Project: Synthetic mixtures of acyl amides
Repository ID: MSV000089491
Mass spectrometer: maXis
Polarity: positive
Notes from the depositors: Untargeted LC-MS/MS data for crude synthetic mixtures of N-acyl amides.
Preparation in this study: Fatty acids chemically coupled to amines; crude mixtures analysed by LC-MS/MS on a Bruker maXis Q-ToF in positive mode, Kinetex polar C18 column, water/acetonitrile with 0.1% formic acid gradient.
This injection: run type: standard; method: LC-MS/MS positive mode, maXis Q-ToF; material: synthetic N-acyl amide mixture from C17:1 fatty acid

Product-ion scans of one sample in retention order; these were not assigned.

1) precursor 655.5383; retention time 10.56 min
<peaks>
[359.305, 9]
[360.289, 5]
[361.290, 1]
[387.298, 1]
[388.282, 1]
[405.309, 10]
[406.312, 3]
[655.538, 100]
</peaks>

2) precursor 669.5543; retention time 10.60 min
<peaks>
[123.040, 2]
[137.057, 1]
[179.067, 1]
[179.102, 1]
[181.081, 1]
[193.085, 1]
[195.102, 1]
[197.080, 1]
[209.076, 1]
[210.084, 1]
[223.092, 1]
[235.130, 1]
[237.107, 1]
[239.090, 1]
[251.126, 1]
[253.105, 1]
[253.141, 1]
[255.120, 1]
[267.119, 1]
[283.116, 1]
[291.152, 1]
[295.114, 1]
[295.155, 1]
[309.164, 1]
[311.148, 1]
[337.163, 1]
[351.179, 1]
[369.190, 1]
[373.318, 8]
[374.306, 4]
[375.311, 1]
[381.181, 1]
[419.325, 4]
[667.290, 1]
[667.354, 1]
[669.554, 100]
</peaks>

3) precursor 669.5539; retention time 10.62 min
<peaks>
[123.040, 1]
[181.084, 1]
[373.320, 10]
[374.307, 5]
[375.308, 1]
[419.324, 4]
[420.325, 1]
[669.554, 100]
</peaks>

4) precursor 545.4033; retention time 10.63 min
<peaks>
[123.041, 3]
[137.059, 3]
[181.083, 4]
[183.063, 1]
[195.097, 3]
[197.077, 2]
[209.079, 3]
[235.096, 1]
[251.125, 1]
[269.133, 2]
[283.116, 2]
[323.143, 1]
[349.189, 2]
[543.324, 2]
[543.383, 3]
[543.446, 2]
[545.402, 100]
</peaks>

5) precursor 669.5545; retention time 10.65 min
<peaks>
[373.319, 9]
[374.307, 5]
[375.308, 1]
[419.324, 5]
[420.329, 1]
[669.554, 100]
</peaks>

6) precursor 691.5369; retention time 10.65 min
<peaks>
[121.062, 1]
[123.041, 1]
[137.057, 1]
[181.085, 1]
[195.101, 1]
[197.079, 1]
[235.132, 1]
[309.132, 1]
[321.168, 1]
[329.154, 1]
[334.314, 1]
[335.183, 1]
[367.170, 1]
[369.184, 1]
[397.340, 1]
[647.539, 1]
[688.537, 1]
[688.574, 1]
[689.485, 1]
[689.563, 1]
[691.535, 100]
</peaks>

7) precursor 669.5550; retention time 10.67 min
<peaks>
[373.320, 10]
[374.306, 5]
[375.309, 1]
[419.325, 6]
[420.328, 1]
[669.555, 100]
</peaks>

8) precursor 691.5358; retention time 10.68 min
<peaks>
[123.042, 1]
[137.057, 1]
[179.073, 1]
[181.085, 1]
[195.101, 1]
[237.109, 1]
[239.087, 1]
[249.109, 1]
[295.150, 1]
[311.146, 1]
[313.162, 1]
[323.147, 1]
[333.164, 1]
[334.315, 1]
[397.343, 1]
[405.261, 1]
[441.314, 1]
[629.536, 1]
[688.531, 1]
[688.604, 1]
[689.483, 1]
[689.559, 1]
[691.537, 100]
</peaks>

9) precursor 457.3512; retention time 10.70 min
<peaks>
[121.062, 2]
[123.041, 6]
[124.046, 1]
[137.057, 6]
[164.076, 2]
[165.056, 2]
[179.069, 1]
[183.063, 1]
[193.082, 2]
[209.078, 3]
[237.107, 4]
[251.126, 2]
[255.120, 3]
[261.135, 3]
[265.103, 2]
[267.117, 3]
[295.152, 2]
[325.162, 2]
[341.162, 2]
[403.289, 2]
[455.244, 4]
[455.339, 3]
[457.349, 100]
</peaks>

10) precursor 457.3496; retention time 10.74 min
<peaks>
[121.060, 2]
[123.041, 7]
[137.058, 4]
[151.073, 1]
[153.054, 2]
[163.069, 1]
[164.083, 1]
[165.054, 2]
[179.070, 2]
[181.086, 7]
[193.085, 2]
[195.098, 3]
[197.076, 2]
[207.098, 2]
[209.078, 4]
[213.110, 2]
[223.091, 4]
[253.105, 2]
[255.121, 3]
[271.116, 1]
[283.163, 1]
[295.148, 3]
[323.151, 2]
[325.160, 2]
[455.182, 2]
[455.264, 2]
[455.326, 2]
[457.351, 100]
</peaks>

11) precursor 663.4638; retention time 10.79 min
<peaks>
[123.041, 5]
[137.057, 3]
[177.089, 2]
[181.081, 2]
[191.068, 2]
[193.084, 3]
[195.098, 3]
[197.080, 2]
[209.077, 4]
[211.099, 2]
[235.092, 2]
[237.113, 2]
[249.109, 3]
[249.146, 2]
[251.089, 2]
[255.120, 2]
[263.127, 2]
[265.108, 2]
[267.118, 2]
[269.140, 2]
[305.135, 2]
[307.148, 3]
[311.150, 1]
[321.167, 1]
[323.145, 5]
[329.158, 2]
[363.178, 2]
[387.176, 2]
[411.349, 4]
[495.260, 2]
[601.530, 2]
[660.523, 2]
[661.342, 3]
[661.450, 3]
[661.557, 2]
[663.465, 100]
</peaks>

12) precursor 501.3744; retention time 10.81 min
<peaks>
[123.041, 5]
[137.058, 2]
[139.072, 2]
[177.092, 2]
[181.084, 3]
[183.062, 2]
[193.081, 2]
[195.061, 1]
[195.100, 3]
[197.077, 1]
[209.079, 2]
[223.092, 3]
[235.132, 1]
[237.108, 3]
[251.126, 2]
[253.107, 2]
[255.118, 2]
[278.152, 1]
[281.132, 1]
[293.132, 1]
[295.149, 1]
[305.163, 1]
[311.150, 1]
[329.157, 1]
[365.194, 1]
[499.210, 2]
[499.253, 3]
[499.360, 3]
[501.376, 100]
</peaks>

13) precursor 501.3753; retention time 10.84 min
<peaks>
[123.040, 5]
[137.058, 3]
[155.067, 1]
[165.048, 1]
[169.083, 1]
[179.066, 2]
[181.086, 2]
[195.098, 1]
[197.076, 3]
[207.100, 1]
[209.077, 2]
[211.094, 2]
[221.110, 3]
[223.097, 2]
[235.134, 3]
[237.108, 3]
[239.086, 2]
[255.119, 2]
[283.114, 1]
[295.119, 1]
[295.150, 2]
[297.120, 1]
[305.156, 2]
[309.173, 1]
[311.184, 1]
[369.186, 1]
[499.297, 2]
[499.372, 2]
[501.376, 100]
</peaks>

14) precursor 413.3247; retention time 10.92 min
<peaks>
[123.042, 7]
[137.057, 4]
[144.082, 3]
[163.075, 3]
[177.088, 2]
[179.070, 3]
[181.084, 3]
[195.100, 2]
[197.076, 6]
[205.121, 2]
[209.076, 4]
[223.097, 4]
[225.069, 2]
[251.086, 3]
[255.120, 3]
[281.138, 3]
[337.171, 2]
[411.225, 3]
[411.322, 2]
[413.324, 100]
</peaks>

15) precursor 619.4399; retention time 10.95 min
<peaks>
[123.043, 3]
[132.989, 2]
[137.057, 1]
[179.104, 1]
[181.083, 4]
[183.063, 1]
[193.088, 1]
[195.100, 1]
[197.078, 1]
[209.079, 2]
[221.117, 1]
[223.095, 1]
[235.129, 2]
[247.130, 1]
[249.115, 2]
[251.128, 1]
[255.122, 2]
[279.135, 1]
[291.158, 1]
[293.176, 1]
[295.126, 1]
[307.126, 1]
[307.154, 2]
[311.144, 1]
[329.161, 2]
[332.154, 1]
[387.200, 1]
[505.254, 1]
[616.535, 2]
[617.328, 1]
[617.387, 2]
[617.420, 2]
[617.506, 2]
[619.439, 100]
</peaks>

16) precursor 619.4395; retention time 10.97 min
<peaks>
[123.041, 2]
[137.058, 2]
[153.052, 1]
[179.105, 1]
[191.070, 1]
[193.084, 1]
[195.103, 1]
[197.078, 1]
[209.079, 3]
[223.092, 1]
[233.119, 1]
[235.092, 1]
[235.127, 1]
[237.110, 1]
[251.126, 1]
[263.124, 1]
[305.136, 1]
[305.178, 1]
[307.113, 1]
[313.165, 1]
[323.147, 1]
[329.159, 1]
[330.158, 1]
[351.179, 1]
[367.168, 1]
[369.187, 1]
[505.317, 1]
[540.001, 2]
[558.019, 1]
[558.486, 1]
[616.326, 1]
[616.539, 2]
[617.333, 1]
[617.420, 4]
[617.541, 1]
[619.440, 100]
</peaks>

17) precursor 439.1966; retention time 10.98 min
<peaks>
[121.061, 53]
[123.040, 80]
[137.056, 44]
[149.093, 24]
[163.073, 55]
[167.032, 27]
[169.050, 26]
[177.090, 29]
[179.064, 36]
[181.083, 78]
[197.077, 49]
[209.078, 96]
[211.092, 30]
[223.095, 38]
[235.130, 45]
[237.110, 100]
[239.088, 26]
[249.112, 42]
[251.090, 45]
[251.124, 35]
[253.098, 25]
[253.141, 25]
[265.106, 27]
[267.121, 63]
[277.142, 29]
[293.135, 44]
[295.154, 39]
[296.152, 28]
[305.211, 24]
[307.148, 32]
[309.135, 31]
[311.138, 24]
[337.164, 25]
[379.179, 26]
[437.229, 55]
[439.191, 45]
</peaks>

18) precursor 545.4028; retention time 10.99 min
<peaks>
[123.040, 3]
[123.080, 1]
[164.079, 1]
[181.081, 2]
[195.066, 1]
[197.077, 1]
[209.076, 2]
[221.117, 2]
[223.091, 3]
[237.114, 1]
[239.086, 1]
[255.114, 1]
[267.115, 1]
[277.143, 1]
[283.118, 2]
[284.118, 1]
[295.157, 1]
[297.132, 1]
[311.138, 1]
[375.173, 1]
[542.460, 1]
[543.270, 1]
[543.394, 2]
[543.447, 3]
[545.402, 100]
</peaks>

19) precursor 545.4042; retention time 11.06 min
<peaks>
[123.041, 3]
[137.059, 2]
[139.036, 1]
[139.074, 1]
[181.084, 3]
[193.079, 1]
[193.123, 1]
[195.103, 1]
[197.078, 2]
[209.077, 2]
[221.109, 1]
[223.092, 2]
[225.072, 1]
[235.134, 1]
[237.109, 2]
[251.133, 1]
[263.123, 1]
[267.120, 1]
[275.088, 1]
[279.124, 1]
[281.135, 1]
[283.122, 2]
[287.089, 1]
[307.185, 1]
[313.127, 1]
[353.162, 1]
[361.132, 1]
[485.316, 1]
[543.275, 1]
[543.312, 1]
[543.346, 1]
[543.386, 2]
[543.442, 3]
[545.401, 100]
</peaks>

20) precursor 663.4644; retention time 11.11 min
<peaks>
[123.041, 6]
[137.058, 2]
[179.068, 3]
[181.083, 5]
[191.070, 2]
[192.072, 2]
[193.081, 2]
[197.080, 3]
[209.077, 1]
[211.095, 1]
[223.095, 4]
[253.102, 2]
[263.088, 2]
[263.125, 2]
[267.117, 2]
[285.130, 2]
[293.173, 2]
[295.156, 2]
[307.148, 1]
[311.145, 1]
[313.165, 2]
[323.136, 2]
[325.164, 2]
[351.175, 2]
[367.170, 1]
[381.193, 2]
[423.192, 2]
[495.260, 2]
[496.259, 2]
[601.375, 2]
[660.596, 1]
[661.340, 3]
[661.452, 5]
[661.568, 2]
[663.465, 100]
</peaks>

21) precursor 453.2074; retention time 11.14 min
<peaks>
[121.063, 37]
[123.042, 100]
[165.053, 23]
[165.090, 23]
[169.051, 35]
[177.087, 54]
[179.068, 35]
[179.105, 53]
[181.082, 49]
[193.082, 72]
[195.097, 48]
[197.081, 28]
[205.081, 33]
[205.119, 28]
[207.097, 28]
[209.077, 86]
[221.115, 44]
[223.093, 53]
[235.131, 29]
[237.110, 27]
[247.093, 29]
[251.085, 24]
[253.102, 59]
[255.117, 34]
[263.126, 25]
[265.143, 26]
[267.121, 69]
[279.121, 43]
[283.116, 24]
[291.195, 23]
[293.137, 26]
[295.150, 44]
[325.166, 25]
[383.165, 24]
[451.249, 45]
[453.203, 58]
</peaks>

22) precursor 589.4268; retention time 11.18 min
<peaks>
[123.041, 7]
[137.057, 3]
[163.071, 1]
[179.068, 2]
[181.081, 3]
[183.065, 2]
[193.088, 3]
[195.100, 2]
[197.079, 3]
[201.051, 1]
[207.062, 1]
[209.081, 2]
[211.093, 2]
[223.095, 2]
[237.111, 3]
[251.130, 2]
[253.107, 2]
[267.118, 4]
[283.116, 1]
[291.120, 2]
[293.172, 2]
[317.215, 2]
[323.155, 1]
[329.081, 1]
[329.149, 1]
[383.159, 1]
[391.247, 1]
[399.201, 1]
[417.191, 1]
[531.395, 2]
[587.271, 1]
[587.327, 1]
[587.370, 2]
[587.412, 4]
[587.472, 3]
[589.429, 100]
</peaks>

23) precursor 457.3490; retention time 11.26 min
<peaks>
[121.060, 4]
[123.041, 7]
[124.046, 1]
[137.057, 4]
[179.071, 1]
[179.103, 1]
[181.082, 2]
[193.086, 3]
[195.105, 2]
[197.081, 5]
[205.086, 2]
[207.098, 1]
[209.078, 4]
[211.093, 2]
[221.118, 1]
[223.094, 2]
[237.110, 3]
[249.147, 1]
[251.122, 1]
[253.104, 2]
[253.143, 2]
[255.115, 2]
[267.122, 2]
[269.137, 2]
[271.116, 1]
[287.087, 1]
[295.153, 2]
[323.146, 1]
[329.159, 1]
[369.184, 1]
[455.218, 2]
[455.342, 3]
[457.349, 100]
</peaks>

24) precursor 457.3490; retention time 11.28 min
<peaks>
[121.060, 1]
[123.042, 8]
[123.080, 1]
[137.054, 4]
[155.066, 2]
[164.078, 1]
[177.089, 3]
[181.086, 2]
[183.062, 3]
[193.081, 2]
[195.099, 3]
[197.079, 2]
[198.083, 1]
[209.079, 5]
[223.095, 1]
[237.110, 3]
[251.124, 2]
[253.102, 1]
[253.137, 2]
[255.120, 2]
[267.119, 2]
[269.132, 2]
[299.168, 1]
[323.148, 2]
[325.161, 2]
[329.156, 1]
[381.187, 1]
[455.230, 2]
[455.339, 2]
[457.349, 100]
</peaks>

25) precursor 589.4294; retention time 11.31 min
<peaks>
[123.042, 3]
[165.084, 1]
[179.069, 2]
[181.084, 2]
[193.083, 2]
[195.098, 1]
[197.078, 4]
[209.076, 2]
[209.119, 1]
[211.096, 1]
[223.096, 2]
[237.108, 2]
[249.110, 1]
[255.117, 3]
[267.124, 2]
[309.132, 1]
[311.149, 1]
[312.141, 1]
[319.175, 2]
[323.149, 2]
[329.160, 2]
[351.183, 1]
[423.201, 1]
[527.443, 1]
[531.399, 2]
[586.531, 2]
[587.304, 1]
[587.351, 1]
[587.402, 3]
[587.490, 6]
[587.550, 13]
[589.429, 100]
</peaks>

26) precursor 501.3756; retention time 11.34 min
<peaks>
[121.061, 1]
[123.042, 5]
[137.052, 2]
[138.065, 2]
[139.074, 1]
[165.055, 1]
[177.089, 2]
[179.062, 2]
[179.105, 1]
[181.083, 2]
[193.085, 2]
[197.078, 2]
[205.048, 2]
[221.119, 2]
[223.091, 2]
[233.116, 1]
[235.132, 2]
[237.112, 3]
[251.128, 3]
[251.165, 1]
[253.141, 2]
[255.120, 2]
[291.151, 1]
[295.150, 3]
[297.129, 1]
[305.152, 1]
[311.147, 2]
[333.176, 1]
[498.272, 1]
[499.248, 1]
[499.276, 1]
[499.372, 1]
[501.378, 100]
</peaks>

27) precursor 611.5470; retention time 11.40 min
<peaks>
[123.041, 3]
[137.058, 2]
[163.075, 1]
[179.067, 1]
[181.084, 1]
[193.084, 1]
[195.099, 1]
[197.079, 1]
[209.076, 1]
[211.094, 1]
[221.117, 1]
[223.096, 1]
[233.115, 1]
[237.105, 1]
[239.086, 1]
[251.084, 1]
[251.128, 1]
[255.123, 1]
[267.121, 1]
[269.125, 1]
[277.138, 1]
[281.134, 1]
[293.134, 1]
[295.148, 2]
[307.148, 1]
[309.165, 1]
[311.144, 1]
[323.146, 2]
[325.153, 1]
[329.159, 2]
[337.163, 1]
[341.153, 1]
[351.176, 1]
[367.168, 1]
[609.322, 1]
[611.546, 100]
</peaks>

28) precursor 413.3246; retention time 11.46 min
<peaks>
[123.044, 8]
[137.055, 4]
[179.071, 2]
[179.106, 2]
[183.064, 3]
[191.074, 2]
[197.077, 2]
[207.099, 3]
[209.076, 7]
[223.095, 3]
[255.123, 3]
[267.121, 3]
[281.135, 2]
[413.324, 100]
</peaks>

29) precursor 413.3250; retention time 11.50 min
<peaks>
[123.042, 7]
[137.059, 2]
[179.068, 3]
[183.061, 2]
[197.077, 3]
[207.098, 3]
[209.078, 7]
[223.093, 8]
[267.118, 3]
[281.104, 2]
[281.137, 2]
[411.234, 2]
[413.325, 100]
</peaks>

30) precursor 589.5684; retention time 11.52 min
<peaks>
[322.312, 94]
[323.315, 22]
[339.338, 100]
[340.341, 22]
[589.568, 21]
</peaks>

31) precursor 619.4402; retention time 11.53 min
<peaks>
[121.061, 1]
[123.042, 1]
[197.077, 1]
[209.079, 2]
[223.097, 1]
[237.113, 1]
[251.085, 1]
[267.124, 2]
[307.152, 1]
[311.147, 1]
[313.164, 1]
[327.144, 1]
[329.159, 2]
[333.167, 1]
[351.181, 1]
[357.147, 1]
[558.008, 1]
[616.565, 2]
[617.452, 2]
[619.440, 100]
</peaks>

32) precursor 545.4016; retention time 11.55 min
<peaks>
[123.041, 1]
[137.058, 4]
[179.067, 1]
[181.081, 3]
[183.065, 1]
[193.081, 1]
[195.101, 3]
[205.083, 2]
[209.083, 1]
[237.107, 1]
[255.126, 1]
[267.123, 1]
[281.133, 1]
[283.118, 1]
[297.134, 1]
[311.144, 1]
[325.160, 1]
[335.213, 1]
[345.147, 1]
[489.254, 1]
[543.336, 1]
[543.396, 2]
[543.444, 2]
[545.401, 100]
</peaks>

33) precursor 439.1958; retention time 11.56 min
<peaks>
[121.062, 57]
[123.042, 98]
[125.020, 33]
[137.057, 35]
[153.053, 29]
[163.073, 67]
[165.056, 29]
[177.086, 41]
[179.066, 33]
[179.103, 27]
[181.084, 72]
[191.100, 26]
[193.084, 70]
[195.100, 27]
[197.076, 30]
[205.085, 24]
[207.100, 27]
[209.080, 100]
[223.098, 43]
[235.130, 31]
[237.108, 78]
[239.088, 21]
[251.124, 43]
[253.103, 28]
[265.137, 30]
[267.122, 34]
[289.134, 23]
[295.150, 28]
[307.113, 23]
[309.164, 22]
[365.159, 23]
[369.179, 21]
[377.188, 23]
[437.210, 66]
[437.248, 32]
[439.195, 42]
</peaks>

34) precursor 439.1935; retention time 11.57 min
<peaks>
[121.062, 44]
[123.041, 100]
[137.055, 17]
[163.071, 18]
[169.047, 21]
[177.088, 33]
[179.105, 21]
[181.082, 57]
[183.063, 26]
[193.082, 33]
[194.087, 22]
[195.099, 21]
[197.076, 29]
[198.114, 16]
[207.098, 17]
[207.133, 18]
[209.080, 97]
[211.093, 21]
[221.113, 30]
[223.095, 47]
[235.131, 25]
[237.109, 78]
[249.110, 29]
[251.124, 24]
[253.141, 34]
[255.117, 19]
[263.124, 17]
[265.103, 30]
[267.121, 41]
[293.135, 23]
[293.175, 22]
[295.150, 38]
[309.127, 26]
[311.140, 26]
[351.182, 28]
[437.222, 71]
</peaks>

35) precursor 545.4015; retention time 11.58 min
<peaks>
[90.976, 1]
[123.036, 1]
[166.059, 1]
[181.081, 1]
[195.100, 2]
[209.079, 3]
[221.117, 2]
[237.105, 2]
[239.083, 1]
[253.098, 1]
[295.118, 1]
[295.152, 1]
[305.209, 1]
[313.163, 1]
[333.205, 1]
[335.143, 1]
[372.252, 1]
[487.300, 2]
[542.315, 1]
[543.392, 1]
[545.401, 100]
</peaks>

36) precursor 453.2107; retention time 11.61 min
<peaks>
[121.062, 19]
[123.042, 100]
[137.058, 31]
[151.071, 14]
[163.073, 16]
[165.053, 15]
[179.065, 16]
[179.102, 13]
[181.043, 14]
[181.083, 33]
[191.069, 16]
[193.081, 25]
[195.061, 16]
[209.080, 44]
[221.117, 33]
[233.118, 15]
[235.095, 25]
[235.129, 31]
[237.109, 33]
[249.112, 19]
[251.091, 21]
[251.127, 30]
[253.099, 21]
[255.117, 13]
[263.127, 26]
[264.126, 15]
[267.124, 18]
[279.126, 16]
[279.158, 31]
[281.137, 23]
[295.152, 21]
[324.151, 15]
[325.160, 22]
[451.191, 26]
[451.232, 21]
[453.214, 51]
</peaks>

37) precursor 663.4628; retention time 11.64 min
<peaks>
[123.041, 5]
[137.057, 2]
[153.052, 1]
[177.089, 2]
[179.105, 2]
[195.099, 2]
[197.076, 2]
[209.079, 6]
[235.132, 2]
[237.109, 2]
[238.110, 2]
[251.128, 1]
[253.107, 2]
[279.155, 2]
[307.150, 3]
[309.128, 2]
[313.161, 2]
[323.159, 2]
[329.156, 2]
[335.179, 2]
[349.163, 2]
[363.175, 2]
[383.143, 1]
[439.199, 3]
[495.269, 10]
[496.270, 3]
[551.329, 4]
[552.335, 5]
[607.389, 3]
[608.388, 3]
[660.507, 2]
[661.335, 2]
[661.414, 2]
[661.450, 3]
[661.544, 2]
[663.463, 100]
</peaks>

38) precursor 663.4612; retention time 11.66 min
<peaks>
[121.062, 1]
[123.042, 5]
[137.057, 1]
[163.072, 1]
[165.053, 2]
[177.088, 1]
[179.102, 2]
[181.084, 4]
[193.080, 2]
[195.099, 1]
[197.076, 2]
[207.102, 2]
[209.078, 4]
[211.092, 2]
[223.096, 2]
[237.108, 2]
[243.058, 1]
[263.125, 2]
[295.114, 2]
[309.126, 2]
[337.159, 2]
[349.160, 1]
[384.144, 2]
[439.200, 8]
[440.208, 3]
[495.264, 22]
[496.273, 7]
[497.268, 2]
[551.326, 16]
[552.328, 6]
[607.384, 6]
[608.393, 4]
[661.347, 2]
[661.422, 2]
[661.533, 2]
[663.464, 100]
</peaks>

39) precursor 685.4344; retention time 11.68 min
<peaks>
[683.628, 1]
[685.434, 100]
</peaks>

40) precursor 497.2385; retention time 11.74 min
<peaks>
[121.063, 16]
[123.041, 100]
[125.023, 16]
[137.058, 30]
[165.055, 15]
[179.104, 25]
[181.084, 57]
[191.068, 18]
[193.083, 28]
[193.121, 13]
[195.099, 25]
[197.081, 25]
[207.101, 15]
[209.080, 29]
[217.118, 15]
[221.114, 17]
[223.095, 21]
[235.132, 17]
[237.107, 49]
[238.114, 18]
[239.128, 19]
[249.109, 13]
[251.126, 29]
[253.104, 16]
[255.125, 14]
[277.138, 16]
[295.147, 19]
[297.136, 16]
[307.155, 30]
[309.130, 25]
[309.168, 23]
[311.151, 25]
[351.182, 21]
[367.169, 27]
[495.239, 36]
[495.262, 48]
</peaks>
